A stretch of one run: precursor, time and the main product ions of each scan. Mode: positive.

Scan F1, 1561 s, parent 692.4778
83.086[5]; 309.279[128]; 310.283[36]; 692.477[1000]

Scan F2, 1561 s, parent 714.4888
95.085[6]; 309.279[89]; 310.284[26]; 679.468[137]; 679.971[113]; 680.471[53]; 680.974[14]; 681.476[7]; 712.015[30]; 712.512[23]; 714.490[1000]

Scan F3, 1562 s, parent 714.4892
69.070[5]; 309.280[109]; 310.283[29]; 679.467[60]; 679.970[52]; 680.471[22]; 680.974[8]; 712.014[16]; 712.513[14]; 714.489[1000]

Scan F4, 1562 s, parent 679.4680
283.264[62]; 284.267[12]; 309.280[61]; 310.283[15]; 677.480[6]; 679.469[1000]

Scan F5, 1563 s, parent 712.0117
69.070[49]; 95.086[42]; 309.280[1000]; 310.283[232]; 679.469[301]; 679.970[243]; 680.472[95]; 712.014[172]

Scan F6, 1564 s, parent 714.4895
69.070[5]; 83.086[6]; 309.280[116]; 310.283[35]; 679.470[20]; 679.971[16]; 680.473[10]; 712.015[10]; 712.512[7]; 714.490[1000]

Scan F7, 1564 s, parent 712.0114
309.280[1000]; 310.283[232]; 679.468[103]; 679.970[89]; 712.014[96]

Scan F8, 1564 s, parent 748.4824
679.470[68]; 679.971[51]; 714.489[1000]; 714.991[811]; 715.493[346]; 715.995[119]; 746.598[50]

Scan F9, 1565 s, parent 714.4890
69.070[7]; 309.280[167]; 310.283[44]; 679.468[9]; 679.969[8]; 712.012[7]; 714.489[1000]

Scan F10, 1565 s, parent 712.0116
309.280[1000]; 310.283[226]; 679.468[44]; 712.014[68]

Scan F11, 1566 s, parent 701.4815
95.085[9]; 283.264[44]; 284.268[12]; 309.280[82]; 310.283[17]; 666.461[24]; 666.963[16]; 667.468[9]; 670.464[24]; 670.966[11]; 699.497[7]; 701.482[1000]

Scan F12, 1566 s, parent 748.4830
714.490[1000]; 714.992[878]; 715.493[353]; 715.994[112]

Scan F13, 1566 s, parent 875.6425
809.667[86]; 810.669[39]; 873.700[778]; 875.643[1000]

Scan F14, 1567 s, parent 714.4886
309.280[183]; 310.283[48]; 714.489[1000]

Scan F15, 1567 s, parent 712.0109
69.070[44]; 309.279[1000]; 310.283[230]; 712.012[50]

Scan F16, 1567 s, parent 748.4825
714.489[1000]; 714.990[768]; 715.492[356]; 715.993[134]

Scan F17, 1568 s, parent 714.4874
309.279[194]; 310.283[51]; 714.488[1000]

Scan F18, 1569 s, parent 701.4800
69.070[5]; 283.263[59]; 284.266[14]; 309.279[69]; 310.283[18]; 670.462[5]; 701.480[1000]

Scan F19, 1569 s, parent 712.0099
309.279[1000]; 310.282[224]; 712.011[44]

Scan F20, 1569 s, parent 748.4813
714.488[1000]; 714.990[847]; 715.492[364]; 715.994[135]

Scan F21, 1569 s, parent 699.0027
69.070[40]; 283.263[1000]; 284.266[181]; 309.279[765]; 310.283[153]; 696.509[41]; 697.009[47]; 697.497[143]; 699.003[88]

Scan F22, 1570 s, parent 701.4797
69.070[5]; 283.263[61]; 284.267[13]; 309.279[72]; 310.282[22]; 701.479[1000]

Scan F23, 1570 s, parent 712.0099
309.279[1000]; 310.282[223]; 712.011[60]

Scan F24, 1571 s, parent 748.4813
714.487[1000]; 714.989[806]; 715.491[361]; 715.992[122]

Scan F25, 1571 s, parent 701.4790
95.086[5]; 283.263[74]; 284.267[17]; 309.279[64]; 310.282[20]; 699.000[5]; 701.480[1000]

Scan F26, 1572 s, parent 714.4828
309.278[139]; 310.282[37]; 712.011[6]; 712.510[7]; 714.487[1000]

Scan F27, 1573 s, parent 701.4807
283.263[75]; 284.266[18]; 309.279[68]; 310.282[20]; 699.002[5]; 701.479[1000]

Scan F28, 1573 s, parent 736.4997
309.278[65]; 310.282[16]; 701.480[354]; 701.981[276]; 702.483[148]; 702.982[59]; 734.027[93]; 734.525[81]; 736.500[1000]

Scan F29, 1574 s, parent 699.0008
69.069[45]; 81.070[40]; 83.085[57]; 283.263[1000]; 284.267[211]; 309.279[747]; 310.282[201]; 696.504[103]; 697.007[113]; 697.494[250]; 699.002[131]

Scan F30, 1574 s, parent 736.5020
309.280[74]; 310.284[20]; 701.481[115]; 701.983[120]; 702.484[53]; 702.985[18]; 734.028[53]; 734.526[39]; 736.502[1000]

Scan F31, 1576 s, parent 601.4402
69.070[73]; 150.010[108]; 158.999[53]; 160.005[200]; 162.004[56]; 189.034[60]; 199.054[68]; 200.063[127]; 217.065[120]; 219.062[49]; 245.096[91]; 259.112[105]; 567.376[50]; 601.440[1000]

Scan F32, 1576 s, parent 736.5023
309.280[104]; 310.283[31]; 701.482[47]; 701.984[33]; 702.484[16]; 702.985[7]; 734.027[18]; 734.524[16]; 736.503[1000]

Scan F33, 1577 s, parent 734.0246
69.070[46]; 81.070[44]; 309.280[1000]; 310.284[238]; 701.483[210]; 701.984[200]; 702.484[83]; 734.028[260]

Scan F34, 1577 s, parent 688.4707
283.264[82]; 284.267[20]; 309.279[143]; 310.282[26]; 608.399[19]; 608.903[21]; 616.401[19]; 616.902[18]; 688.474[1000]

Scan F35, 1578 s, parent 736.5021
309.280[122]; 310.283[36]; 311.286[5]; 701.482[15]; 701.984[13]; 702.483[7]; 734.027[14]; 734.528[13]; 736.502[1000]

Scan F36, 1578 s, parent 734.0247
69.070[41]; 309.280[1000]; 310.283[225]; 701.482[64]; 701.982[60]; 734.027[119]

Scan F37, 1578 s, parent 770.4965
164.986[56]; 179.001[148]; 701.481[58]; 701.982[41]; 727.480[61]; 736.503[1000]; 737.004[835]; 737.506[326]; 738.007[130]

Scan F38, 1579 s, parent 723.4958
283.264[29]; 309.280[75]; 310.282[20]; 688.476[32]; 688.975[24]; 692.474[42]; 692.978[31]; 721.007[19]; 721.507[45]; 723.494[1000]

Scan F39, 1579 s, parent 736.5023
309.280[133]; 310.283[33]; 701.481[8]; 734.026[10]; 734.526[10]; 736.503[1000]

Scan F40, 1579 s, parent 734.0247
309.280[1000]; 310.283[222]; 701.482[41]; 734.026[92]

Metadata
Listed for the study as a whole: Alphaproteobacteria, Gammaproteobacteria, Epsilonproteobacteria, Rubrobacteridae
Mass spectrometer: maXis
Preparation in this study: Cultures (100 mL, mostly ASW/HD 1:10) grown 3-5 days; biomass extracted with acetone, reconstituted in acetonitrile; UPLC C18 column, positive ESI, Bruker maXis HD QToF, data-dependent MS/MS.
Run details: material: bacterial cells; method: C18 reversed phase, positive ESI, maXis QToF; extract: acetone extract of biomass
Dataset: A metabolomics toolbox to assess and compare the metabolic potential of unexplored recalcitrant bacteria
